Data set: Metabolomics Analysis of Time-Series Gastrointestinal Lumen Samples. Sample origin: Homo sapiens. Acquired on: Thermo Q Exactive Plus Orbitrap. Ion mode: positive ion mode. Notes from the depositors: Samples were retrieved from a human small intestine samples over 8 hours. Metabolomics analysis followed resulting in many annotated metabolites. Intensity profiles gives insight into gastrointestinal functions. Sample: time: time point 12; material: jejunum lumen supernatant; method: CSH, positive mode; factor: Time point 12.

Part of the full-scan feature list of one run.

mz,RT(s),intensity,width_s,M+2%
393.263,69,2.0e5,3,-
436.344,69,1.9e5,6,-
572.295,69,1.7e5,3,-
582.298,69,4.7e5,3,-
416.338,69,2.9e5,3,-
1047.644,69,2.7e5,2,-
628.294,69,1.4e5,2,-
328.286,70,8.4e5,4,-
214.031,70,4.7e5,5,-
120.579,70,3.3e5,3,-
544.571,70,2.2e5,3,-
214.071,70,2.1e5,5,-
120.582,70,2.0e5,4,-
701.375,70,7.3e5,3,-
1023.643,70,6.9e5,2,27
592.340,70,5.6e5,3,-
214.145,70,3.9e5,5,-
740.270,70,1.8e5,5,-
578.396,70,1.5e5,4,-
544.104,70,1.5e5,3,-
355.286,70,1.5e5,2,-
520.551,71,5.2e5,3,-
539.315,71,3.8e5,4,-
214.106,71,3.5e5,17,-
564.380,71,2.5e5,3,-
521.123,71,2.0e5,2,-
604.294,71,4.0e5,4,-
295.228,71,2.7e5,7,-
434.268,71,2.1e5,4,-
277.217,71,1.6e5,2,-
610.312,72,7.9e5,4,-
558.297,72,7.7e5,4,-
130.334,72,6.8e5,4,-
466.294,72,4.7e5,4,-
130.337,72,4.3e5,4,-
318.302,72,4.0e5,4,-
801.991,72,3.5e5,3,-
678.300,72,1.7e5,5,-
626.277,72,1.6e5,4,-
269.249,72,1.6e5,3,-
520.561,72,5.4e5,5,-
259.149,72,5.4e5,18,-
386.328,72,3.6e5,5,-
539.816,72,2.2e5,2,-
214.109,72,1.7e5,3,-
135.578,72,1.5e5,4,-
216.095,73,5.9e5,19,-
214.149,73,5.4e5,10,-
142.004,73,2.9e5,15,-
171.150,73,2.9e5,18,-
397.296,73,2.2e5,3,-
605.297,73,1.5e5,4,-
600.283,73,1.8e5,5,-
180.160,73,1.3e5,11,-
478.295,73,6.5e5,4,-
399.252,73,2.8e5,3,-
214.070,73,1.6e5,2,-
149.024,74,9.5e5,4,-
324.218,74,8.1e5,3,-
279.160,74,6.9e5,4,-
502.376,74,2.4e5,5,-
442.354,74,3.1e5,5,-
301.142,74,3.1e5,3,-
458.350,74,2.3e5,6,-
440.339,74,1.6e5,4,-
356.911,74,1.3e5,4,-
226.952,75,1.7e5,4,-
139.123,75,5.2e5,25,-
472.344,75,3.9e5,5,-
258.280,75,3.3e5,3,-
269.210,75,2.0e5,3,-
188.055,75,1.5e5,7,-
460.271,75,1.3e5,6,-
292.286,76,6.2e5,3,-
264.254,76,5.3e5,3,-
364.322,76,1.5e5,4,-
136.587,77,4.5e5,4,-
636.327,77,4.0e5,3,-
136.838,77,1.4e5,3,-
180.103,77,1.2e5,5,-
584.313,77,3.1e5,3,-
1113.690,77,3.0e5,2,-
136.590,77,2.9e5,4,-
630.311,77,1.5e5,4,-
332.332,77,1.3e5,4,-
530.324,78,7.8e5,3,-
142.997,78,1.8e5,19,-
510.259,78,1.4e5,5,-
314.306,78,1.2e5,2,-
1063.675,78,6.5e5,3,22
488.277,78,4.2e5,4,-
1013.659,79,1.0e6,2,-
124.083,79,8.0e5,3,-
124.086,79,5.4e5,3,-
184.074,79,4.6e5,4,-
496.141,79,2.6e5,4,-
124.334,79,2.0e5,3,-
991.676,79,1.7e5,2,-
1037.658,79,1.6e5,3,-
554.395,79,1.3e5,2,-
497.302,79,1.2e5,2,-
534.298,79,4.8e5,3,-
580.294,79,2.4e5,3,-
648.282,79,1.5e5,3,-
518.825,79,1.4e5,2,-
124.337,79,1.4e5,4,-
282.280,79,9.2e5,3,-
586.312,79,6.3e5,4,-
448.343,79,3.1e5,3,-
298.348,79,2.7e5,3,-
187.062,79,2.3e5,18,-
592.339,79,2.1e5,3,-
478.333,79,1.5e5,3,-
322.273,80,4.9e5,3,-
159.012,80,2.5e5,18,-
576.283,80,1.7e5,4,-
196.181,80,1.6e5,11,-
312.255,80,5.4e5,3,-
135.102,81,6.5e5,10,-
340.286,81,4.2e5,5,-
317.210,81,3.4e5,3,-
220.935,81,2.3e5,11,-
227.128,81,2.2e5,3,-
214.110,81,1.9e5,3,-
280.265,81,1.3e5,6,-
488.360,81,3.9e5,4,-
383.280,81,3.7e5,3,-
361.236,81,2.5e5,3,-
472.365,81,2.0e5,3,-
405.263,81,1.9e5,3,-
470.386,81,1.4e5,3,-
339.254,81,1.3e5,4,-
428.339,82,6.8e5,4,-
226.952,82,2.1e5,4,-
187.058,82,1.7e5,16,-
288.923,82,3.4e5,6,-
258.099,82,1.4e5,12,-
278.894,82,1.4e5,4,-
144.983,83,2.3e5,3,-
214.071,83,2.0e5,10,-
214.068,83,1.4e5,3,-
196.160,83,1.4e5,2,-
636.328,83,1.3e5,2,-
242.122,83,2.1e5,6,-
356.911,83,1.5e5,4,-
447.349,83,1.3e5,15,-
141.139,83,1.2e5,6,-
539.321,84,9.8e5,2,-
214.103,84,7.7e5,17,-
214.146,84,4.7e5,4,-
131.163,84,1.9e5,14,-
296.260,84,1.7e5,4,-
392.289,84,1.4e5,4,-
450.359,84,2.2e5,2,-
136.587,84,1.8e5,3,-
412.308,84,1.8e5,5,-
136.590,84,1.3e5,3,-
534.298,85,1.0e6,2,-
580.294,85,5.3e5,2,-
355.285,85,4.4e5,2,-
332.333,85,3.2e5,2,-
570.358,85,7.6e5,3,-
1003.168,85,7.7e5,5,-
368.281,85,3.0e5,4,-
1509.493,86,7.9e5,3,-
1019.135,86,5.7e5,2,-
248.166,86,4.5e5,3,-
247.915,86,1.0e6,3,-
247.922,86,5.5e5,3,-
124.584,87,1.1e6,4,-
1258.318,87,1.1e6,4,-
762.983,87,1.1e6,3,-
124.587,87,7.1e5,4,-
410.268,87,5.1e5,4,-
1262.828,87,4.1e5,4,-
125.000,87,8.8e5,4,-
515.815,88,7.7e5,6,-
215.089,88,6.5e5,3,-
130.838,88,4.4e5,2,-
1043.708,88,8.7e5,3,-
1274.836,88,7.2e5,2,-
130.840,88,3.6e5,2,-
214.101,89,6.4e5,8,-
1026.667,89,6.5e5,2,-
508.341,89,5.2e5,3,-
779.000,90,6.7e5,2,-
520.327,90,5.1e5,4,-
586.312,90,9.0e5,4,-
534.298,90,7.6e5,5,-
540.379,90,2.6e5,2,-
129.579,90,1.5e5,2,-
572.374,91,9.3e5,3,-
302.307,91,5.4e5,3,-
297.244,91,3.9e5,4,-
580.294,91,3.7e5,6,-
480.310,91,2.7e5,3,-
196.181,91,1.8e5,4,-
355.286,91,1.2e5,3,-
279.233,91,3.2e5,3,-
576.282,91,1.7e5,3,-
